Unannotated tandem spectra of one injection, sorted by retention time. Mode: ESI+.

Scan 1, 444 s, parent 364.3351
LARGE (>33%): 151.0963; 347.3141. MEDIUM (8-33%): 133.0847; 348.3178. SMALL (<8%): 107.0706; 164.0770; 241.2505; 243.0979; 285.2762; 325.1907.

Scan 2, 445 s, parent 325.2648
LARGE (>33%): 111.1152; 130.0757; 132.9622; 133.0975; 135.1144; 139.1420; 148.0537; 150.1366; 171.1281; 179.1392; 181.1620; 184.1121; 191.0692; 197.0040; 223.2401; 247.2429; 248.1065; 248.2475; 248.7364; 250.1903; 267.2669; 273.0984; 285.1519; 285.2766; 286.2720; 303.2886; 311.2870.

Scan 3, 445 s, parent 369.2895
LARGE (>33%): 91.0492; 95.0476; 111.1194; 115.0731; 128.9874; 143.0837; 147.1190; 192.1894; 230.1397; 239.2401; 245.0688; 248.2443; 257.2203; 262.0706; 269.2678; 272.2513; 307.2943; 325.2668; 327.2796; 329.1959; 346.2019; 355.0696; 367.1418; 367.2789; 367.3329. MEDIUM (8-33%): 227.0975.

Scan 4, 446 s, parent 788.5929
LARGE (>33%): 173.1522; 231.1925; 289.2414. MEDIUM (8-33%): 109.1000; 115.1073; 117.0910; 127.9936; 141.1120; 173.1184; 174.1617; 179.1234; 189.1259; 191.1711; 193.1167; 213.1646; 233.1689; 233.1959; 234.1597; 249.2071; 254.2826; 301.1911; 331.2192; 434.4098; 447.3086; 453.3079; 471.3343; 495.2891; 523.3859; 536.4228; 569.3111; 605.8958; 693.6378; 760.4530; 771.5862; 772.5845; 785.5363.

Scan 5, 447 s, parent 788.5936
LARGE (>33%): 109.0274; 115.1103; 117.0900; 133.0977; 173.1528; 175.1319; 184.0776; 231.1938; 232.1833; 246.1689; 247.1431; 251.0498; 265.1083; 269.1897; 276.2123; 277.2144; 286.2006; 287.1768; 289.2380; 297.2362; 298.9491; 346.0247; 351.3037; 391.2061; 401.2303; 457.3576; 473.2769; 503.3214; 596.7984; 622.4063; 683.1375; 753.5236; 771.5811; 772.5875; 785.9996; 786.5275.

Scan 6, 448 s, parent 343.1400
LARGE (>33%): 105.0332; 163.0747. MEDIUM (8-33%): 109.1001; 164.0794; 327.2871. SMALL (<8%): 97.0997; 106.0339; 118.0287; 127.1493; 140.1524; 143.0838; 165.0862; 205.1884; 207.1725; 211.2040; 255.0061; 295.2993; 301.1291; 305.2799; 307.2806; 313.6844; 325.2693; 333.1907; 337.3188; 341.2666; 341.2960.

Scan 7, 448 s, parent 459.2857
LARGE (>33%): 199.0223; 217.0325; 273.0971; 457.3475. MEDIUM (8-33%): 103.0740; 109.0979; 111.0461; 121.1004; 125.0219; 128.0430; 133.0609; 161.1327; 163.1427; 165.1295; 181.0951; 200.0285; 201.0006; 203.0193; 209.9949; 211.1357; 218.0359; 221.1390; 236.2024; 239.2463; 255.0829; 259.0475; 259.0843; 274.1010; 275.0997; 283.2686; 301.2634; 307.2560; 329.1607; 371.2162; 385.2202; 423.3142.

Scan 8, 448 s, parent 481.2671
LARGE (>33%): 97.1016; 107.0805; 123.0797; 126.0905; 131.0822; 136.1216; 138.0957; 141.1119; 149.1323; 189.1092; 219.0330; 227.1216; 237.2148; 239.1541; 249.1599; 251.0496; 255.2441; 259.2172; 275.1078; 284.2763; 309.1548; 313.2618; 333.0961; 339.1944; 347.2274; 351.2065; 355.2870; 378.3250; 381.3629; 411.3567; 427.2662; 436.3854; 441.2245; 445.4315; 466.3860; 479.2295.

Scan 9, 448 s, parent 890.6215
LARGE (>33%): 283.2630; 284.2678. MEDIUM (8-33%): 99.0389; 107.0826; 125.0973; 365.1366; 481.2693; 536.3903; 537.2609; 577.4182; 873.6158; 888.5277. SMALL (<8%): 95.0844; 97.0664; 109.0584; 109.1000; 117.0931; 133.0879; 135.1155; 163.1427; 184.0717; 253.2216; 267.1777; 293.2083; 322.1779; 384.3584; 416.3518; 463.2500; 501.3189; 513.0872; 546.3434; 652.5475; 744.4798; 769.5380; 830.4105; 888.4604.

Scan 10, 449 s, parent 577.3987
LARGE (>33%): 309.2774. MEDIUM (8-33%): 121.1001; 133.0855; 135.1144; 305.1581; 310.2821; 313.2734; 337.1030; 365.1358; 453.7777; 566.4397; 568.8961; 569.3946; 569.9005; 575.2547; 575.3959; 575.4341. SMALL (<8%): 134.0852; 215.1808; 240.1112; 245.1902; 251.0559; 259.2076; 262.0996; 265.0887; 279.2272; 310.1938; 311.2207; 324.3262; 349.1714; 377.3028; 393.2162; 400.2549; 543.3287; 557.3441; 559.4216.

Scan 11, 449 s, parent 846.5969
LARGE (>33%): 283.2614. MEDIUM (8-33%): 173.1418; 284.2616; 311.2943; 553.2585; 829.5916; 843.5779. SMALL (<8%): 111.0796; 139.0037; 149.0934; 166.1299; 188.1482; 201.0936; 221.1626; 235.1432; 269.2221; 284.1590; 305.2136; 319.1339; 342.1888; 351.1953; 371.1433; 398.3359; 421.2831; 461.3305; 493.2026; 503.3031; 506.3881; 513.2628; 517.3292; 569.1447; 569.7188; 603.4705; 701.4824; 843.4984; 844.5770.

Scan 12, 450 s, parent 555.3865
LARGE (>33%): 309.2776; 555.3945. MEDIUM (8-33%): 133.0850; 261.1092; 310.2825; 473.3268; 535.3885; 546.8823; 547.3810; 549.3591; 549.8593; 553.2647; 553.3560. SMALL (<8%): 100.0844; 109.1028; 144.0753; 296.1892; 327.2869; 353.2140; 408.2657; 519.4082; 524.3668; 529.3318; 536.8278; 537.3762; 539.4026; 539.8447; 548.3906; 553.3201.

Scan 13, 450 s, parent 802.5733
LARGE (>33%): 283.2616. MEDIUM (8-33%): 107.0867; 211.1114; 284.2651; 317.1977; 327.2077; 471.3012; 551.2963; 609.3015; 785.5579; 786.5240; 787.5486. SMALL (<8%): 105.0686; 127.1133; 129.0551; 137.0953; 188.1509; 235.1646; 245.1809; 251.1599; 309.2072; 311.2172; 317.1623; 321.2294; 341.1966; 351.2662; 352.2170; 363.2004; 365.1342; 393.2258; 423.3219; 439.3756; 447.2790; 459.2987; 468.3175; 767.3720.

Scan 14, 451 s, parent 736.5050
LARGE (>33%): 574.4650; 575.4661. MEDIUM (8-33%): 109.0647; 136.0762; 137.0578; 142.0852; 154.0830; 155.0734; 172.0971; 311.2949; 556.4573; 557.4565; 576.4723. SMALL (<8%): 96.0738; 99.0508; 108.0811; 115.1158; 123.1180; 125.0550; 137.1348; 147.0612; 155.1004; 188.1046; 191.0390; 321.2507; 337.1031; 350.1790; 391.3239; 503.4058; 572.4636; 577.4708; 616.4333; 689.4443; 733.0452; 733.4590; 736.5055.

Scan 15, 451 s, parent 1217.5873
LARGE (>33%): 132.0057; 136.0775; 172.0970; 201.1118; 209.0826; 211.1489; 219.0772; 219.1184; 221.1271; 225.1274; 227.1156; 233.1324; 281.9447; 291.1898; 312.6920; 347.2015; 365.2075; 384.2336; 412.3624; 412.6885; 441.3741; 457.0659; 457.3524; 534.3892; 580.3409; 649.4076; 787.4611; 800.3920; 987.5824; 999.4799; 1000.5204; 1007.9297; 1053.6913; 1212.6796; 1213.6605; 1214.6627.

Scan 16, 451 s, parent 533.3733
LARGE (>33%): 309.2763; 310.2810; 524.8694; 525.3711. MEDIUM (8-33%): 141.1126; 265.2512; 275.1410; 277.1520; 311.2855; 313.2740; 318.1934; 435.3661; 452.3908; 457.3495; 525.8728; 527.3475; 527.8464; 531.3534. SMALL (<8%): 101.0574; 133.0845; 161.1342; 309.1896; 317.7118; 362.2196; 377.7953; 436.3810; 447.3461; 453.3920; 502.6566; 512.3623; 513.3777; 525.2320; 526.3535; 527.8918; 528.3578.

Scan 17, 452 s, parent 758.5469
LARGE (>33%): 283.2625. MEDIUM (8-33%): 95.0860; 133.0815; 137.0929; 146.0070; 175.0963; 177.1086; 195.1415; 218.1629; 283.1544; 284.2630; 311.2933; 337.1027; 341.2993; 365.1341; 366.1337; 367.1417; 507.2762; 584.4094; 723.4787; 735.9709; 741.5368; 747.0521; 755.5164; 756.0507; 756.4728. SMALL (<8%): 121.0588; 123.1171; 147.1118; 173.1575; 189.0874; 207.1380; 370.2989; 612.4857; 747.5231; 756.0077.

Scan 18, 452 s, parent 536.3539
LARGE (>33%): 309.2787; 310.2811; 457.3481; 533.3804; 533.8843; 536.3619. MEDIUM (8-33%): 109.0991; 137.1325; 146.0959; 169.1235; 179.1046; 199.1221; 205.0886; 235.1219; 305.1615; 311.2552; 339.2126; 453.4053; 458.3538; 481.3444; 494.7049; 499.3235; 499.3917; 524.8709; 525.3757; 525.8759; 526.8553; 527.3430; 527.8555; 528.1293; 534.3358; 534.3876; 534.8166.

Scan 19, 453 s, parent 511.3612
LARGE (>33%): 309.2774; 310.2787; 502.8511. MEDIUM (8-33%): 93.0674; 95.0855; 305.1581; 503.3582; 505.3354; 505.8383; 506.3367; 509.3384. SMALL (<8%): 111.0796; 134.1041; 136.1286; 139.1233; 142.1743; 167.1051; 174.0718; 179.1102; 183.1423; 193.1204; 209.1545; 211.1374; 227.1305; 233.1991; 250.1777; 295.2068; 333.1795; 365.2189; 415.2085; 431.2825; 469.3754; 491.7996; 494.8554; 504.3553; 508.3605.

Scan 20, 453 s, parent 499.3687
LARGE (>33%): 147.1162; 175.1483; 189.1622; 191.1792; 249.1846; 309.2775; 439.3571. MEDIUM (8-33%): 95.0864; 105.0695; 107.0826; 119.0839; 121.1014; 131.0845; 135.1156; 161.1322; 173.1310; 176.1483; 187.1456; 190.1638; 192.1809; 203.1829; 227.1750; 235.1613; 247.1674; 250.1932; 283.2600; 337.1980; 379.3336; 380.3386; 440.3524; 467.3306; 481.3530; 482.3801; 483.4032; 497.3264; 497.3800.

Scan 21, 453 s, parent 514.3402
LARGE (>33%): 309.2781. MEDIUM (8-33%): 109.0958; 121.1004; 131.0663; 151.1176; 166.0838; 233.0777; 247.2492; 261.1656; 310.2797; 337.2053; 414.7387; 467.8099; 481.2555; 481.3550; 502.8529; 503.3564; 503.8599; 504.3671; 505.3351; 505.8361; 511.3086; 511.3690; 511.4537; 511.8668; 512.3682. SMALL (<8%): 149.1347; 177.0670; 207.1065; 232.1256; 248.2538; 273.0656; 359.1801; 490.0023; 494.3292; 505.9382.

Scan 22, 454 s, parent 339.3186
LARGE (>33%): 337.1032. MEDIUM (8-33%): 111.1159; 139.1069; 153.1259; 192.1812; 303.3066; 321.3078. SMALL (<8%): 89.0700; 93.0674; 95.0845; 105.0697; 115.0774; 123.1170; 130.0985; 139.9900; 157.1275; 167.1471; 167.1745; 168.1463; 170.1516; 191.1749; 195.1739; 206.2006; 209.1890; 219.2103; 237.2225; 241.1876; 257.2447; 265.1696; 293.3004; 294.2478; 302.1579; 303.0986; 304.3058; 320.2289; 337.1490.

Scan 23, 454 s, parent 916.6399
LARGE (>33%): 309.2783. MEDIUM (8-33%): 310.2803; 565.9611; 677.9768; 789.9899; 899.6345. SMALL (<8%): 95.0844; 133.0851; 205.1883; 247.9289; 311.2836; 321.9288; 341.9292; 359.9567; 427.2539; 433.9415; 453.9486; 454.9400; 543.9639; 545.9581; 563.9644; 657.9594; 900.6371; 901.6305.

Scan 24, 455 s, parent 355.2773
LARGE (>33%): 127.1135; 155.1409; 313.2995. MEDIUM (8-33%): 101.0574; 109.0958; 121.0391; 127.0730; 127.1312; 133.0654; 137.1325; 139.1561; 153.1308; 179.1419; 244.2043; 251.1189; 281.1507; 284.1690; 291.0507; 293.2834; 301.2872; 304.3043; 319.1837; 321.3212; 328.1794; 331.2263; 331.3001; 332.3086; 333.2993; 333.4082; 335.2003; 353.2957.

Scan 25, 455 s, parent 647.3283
LARGE (>33%): 195.0581; 261.1060; 337.1033; 527.3862. MEDIUM (8-33%): 107.0834; 124.0853; 142.9411; 142.9934; 151.0360; 165.0911; 173.1418; 193.1056; 195.0916; 203.1448; 239.0878; 241.1443; 246.2374; 265.1017; 276.1526; 289.1780; 293.1302; 321.3006; 331.6860; 338.1137; 348.2605; 375.2838; 393.2888; 407.3181; 483.3618; 528.3954; 543.3817; 567.4669; 590.4087; 602.3526; 611.4273; 645.4352.

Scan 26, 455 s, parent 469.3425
LARGE (>33%): 98.0993; 101.0594; 107.0846; 117.0737; 119.0856; 137.0557; 138.1378; 151.0711; 151.1420; 151.9889; 171.1021; 177.1161; 178.1215; 192.1811; 195.1051; 200.1518; 213.1064; 217.1949; 221.0237; 309.2803; 310.2884; 316.1539; 318.0711; 318.2112; 320.2253; 370.2362; 406.7886; 417.3341; 424.1690; 425.3094; 425.3840; 432.3607; 450.3801; 460.3063; 466.2888; 467.3300.

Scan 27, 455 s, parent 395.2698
LARGE (>33%): 395.2749. MEDIUM (8-33%): 380.3159. SMALL (<8%): 123.1150; 129.0687; 133.1021; 135.1190; 140.0747; 141.1096; 145.1006; 157.1016; 158.1034; 167.1025; 173.1366; 183.1180; 189.0137; 195.1185; 195.1693; 225.1721; 241.1999; 255.2377; 261.2255; 275.2778; 303.2993; 314.7062; 321.3038; 325.1000; 355.2795; 357.2572; 357.2835; 374.2716; 377.3237; 378.3235; 379.3121; 393.2869; 393.3503.

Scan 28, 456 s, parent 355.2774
LARGE (>33%): 355.2827. MEDIUM (8-33%): 127.1109; 155.1413; 163.1441; 237.2187; 303.3026; 321.3164. SMALL (<8%): 95.0842; 115.0752; 123.1158; 125.0963; 129.0901; 135.1162; 137.1317; 141.1677; 143.1051; 150.1367; 151.1469; 153.1283; 167.1459; 171.1369; 181.1562; 182.1616; 185.1522; 191.1783; 199.1678; 205.1945; 209.1901; 213.1828; 220.2175; 251.2368; 313.2907; 319.1742; 322.3180; 331.3065; 353.3092.

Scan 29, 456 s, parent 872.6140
LARGE (>33%): 309.2779. MEDIUM (8-33%): 310.2811. SMALL (<8%): 133.0880; 311.2838; 855.6017; 856.6029; 857.6093.

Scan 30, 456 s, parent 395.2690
LARGE (>33%): 117.0694; 129.0913; 137.1288; 139.1538; 145.0980; 159.1149; 201.1487; 227.1335; 251.1756; 255.2091; 339.3287; 380.3172; 392.7790; 393.3487. MEDIUM (8-33%): 113.1341; 116.0584; 134.1018; 136.0729; 145.1147; 147.1166; 151.1469; 157.1224; 171.1163; 187.1460; 199.1505; 204.1757; 227.1951; 231.1936; 241.2076; 259.2075; 273.0557; 290.2846; 295.1488; 343.2525; 361.2479; 372.1936.

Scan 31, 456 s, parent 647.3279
LARGE (>33%): 123.1172; 142.9388; 283.1165; 337.1039; 527.3932; 528.4020; 636.9543; 645.4177; 645.4635. MEDIUM (8-33%): 99.0825; 105.0392; 153.8624; 155.1474; 179.1047; 207.1052; 234.1200; 252.1718; 255.2313; 277.2099; 287.1564; 311.2916; 347.2570; 363.0753; 369.2422; 377.2014; 385.8058; 436.7831; 468.2830; 567.4388; 631.3660; 637.4603; 639.9294; 643.4797; 643.5205; 644.4088; 645.5222.

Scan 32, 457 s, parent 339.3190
LARGE (>33%): 337.1040. MEDIUM (8-33%): 135.1149; 149.1296; 153.1271; 163.1458; 167.1430; 195.1737; 257.2470; 303.3023; 321.3146. SMALL (<8%): 95.0837; 97.1004; 107.0825; 109.1016; 111.1155; 112.1213; 121.1001; 125.0957; 127.1469; 129.0881; 139.1110; 151.1444; 163.0766; 164.1492; 177.1623; 180.1145; 181.1597; 185.1537; 191.1738; 233.2255; 237.2178; 239.2341; 247.2403; 275.2595; 304.3042; 322.3178.

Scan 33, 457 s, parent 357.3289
LARGE (>33%): 105.0341; 163.0744; 303.3029; 321.3122. MEDIUM (8-33%): 95.0851; 111.1165; 121.0992; 125.0953; 125.1306; 127.1118; 129.0888; 135.1167; 139.1101; 149.1329; 153.1261; 163.1485; 165.1665; 167.1422; 177.1635; 181.1608; 185.1507; 191.1808; 195.1739; 205.1945; 209.1903; 213.1822; 219.2089; 233.2243; 251.2345; 305.3082; 355.2845. SMALL (<8%): 109.1001; 127.1508; 155.1436; 172.1377; 227.1933.

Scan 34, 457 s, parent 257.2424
LARGE (>33%): 257.2456. MEDIUM (8-33%): 103.0755; 107.0857; 109.1012; 115.0735; 122.1045; 135.1184; 139.1125; 145.1188; 163.0731; 173.1522; 177.1629; 187.1667; 191.1736; 201.1817. SMALL (<8%): 95.0844; 101.0602; 105.0331; 105.0717; 111.1180; 117.0874; 121.1003; 123.1153; 125.0927; 131.1084; 140.1499; 149.1090; 149.1292; 153.1239; 156.9878; 159.1373; 167.1513; 181.1547; 209.1889; 220.2158; 233.2021.

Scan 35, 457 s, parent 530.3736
LARGE (>33%): 453.3346; 454.3393; 513.3555. MEDIUM (8-33%): 119.0861; 133.0991; 145.1010; 147.1165; 185.1322; 189.1248; 191.1771; 192.1811; 197.1312; 237.1472; 245.1561; 263.1636; 435.3264; 436.3318; 495.3466; 496.3506; 514.3571; 530.3807. SMALL (<8%): 106.0747; 107.0865; 121.1012; 157.0999; 159.1167; 163.1469; 171.1125; 183.1178; 199.1488; 203.1434; 217.1934; 249.1509; 264.1688; 393.3123; 455.3428.

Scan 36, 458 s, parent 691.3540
LARGE (>33%): 571.4167. MEDIUM (8-33%): 125.0994; 138.0583; 163.1147; 190.1223; 198.1405; 199.0968; 222.1393; 277.1876; 315.2142; 319.2191; 321.2399; 331.2167; 337.1176; 363.2443; 377.2639; 379.3147; 391.2796; 395.2813; 399.2292; 404.1623; 413.2901; 499.3615; 572.4227; 573.4285; 589.3607; 590.4339; 609.4382; 611.4669; 635.4589; 658.4418; 660.9491; 688.4438; 688.4764; 689.3397; 689.4584.

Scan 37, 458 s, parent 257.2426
LARGE (>33%): 103.0748; 117.0895; 149.1317; 187.1676. MEDIUM (8-33%): 93.0712; 95.0851; 97.0659; 104.0791; 105.0330; 107.0869; 109.1012; 111.0787; 111.1155; 115.0725; 121.0996; 123.1153; 125.0958; 129.0881; 131.1053; 135.1163; 137.1300; 139.1099; 143.1050; 145.1228; 153.1269; 159.1365; 160.1435; 163.1447; 173.1555; 188.1753; 201.1819; 202.1842; 215.1983; 219.2069; 229.2126; 237.2195.

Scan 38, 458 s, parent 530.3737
LARGE (>33%): 191.1804; 453.3373; 454.3388; 513.3533. MEDIUM (8-33%): 108.0909; 119.0845; 144.9925; 145.1055; 159.1164; 173.1286; 185.1331; 189.1253; 189.1630; 203.1413; 211.1343; 213.1469; 217.1936; 227.1284; 229.1634; 245.1391; 259.1519; 269.1893; 277.1273; 294.2339; 295.1383; 325.2669; 435.3217; 446.2532; 449.3793; 476.3757; 479.3572; 495.3501; 496.3543; 497.3803; 514.3588; 527.4178.

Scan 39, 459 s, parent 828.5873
LARGE (>33%): 115.1114; 173.1524; 231.1939; 309.2776; 825.9609. MEDIUM (8-33%): 97.1010; 107.0496; 109.0646; 109.1106; 117.0899; 145.1003; 174.1570; 175.1120; 177.1145; 193.1027; 193.1275; 211.1294; 232.1527; 232.1971; 233.1666; 249.2084; 262.1630; 289.2311; 291.2101; 292.2232; 310.2776; 311.2823; 347.2836; 348.2727; 777.5407; 807.5450; 811.5781; 824.4622; 825.5298; 825.5656; 826.5231.

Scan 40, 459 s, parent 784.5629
LARGE (>33%): 309.2777. MEDIUM (8-33%): 310.2801; 767.5509. SMALL (<8%): 109.1004; 133.0863; 311.2847; 768.5599; 781.4105; 781.5200.

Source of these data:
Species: Homo sapiens
MS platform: maXis
Material: skin swab
Data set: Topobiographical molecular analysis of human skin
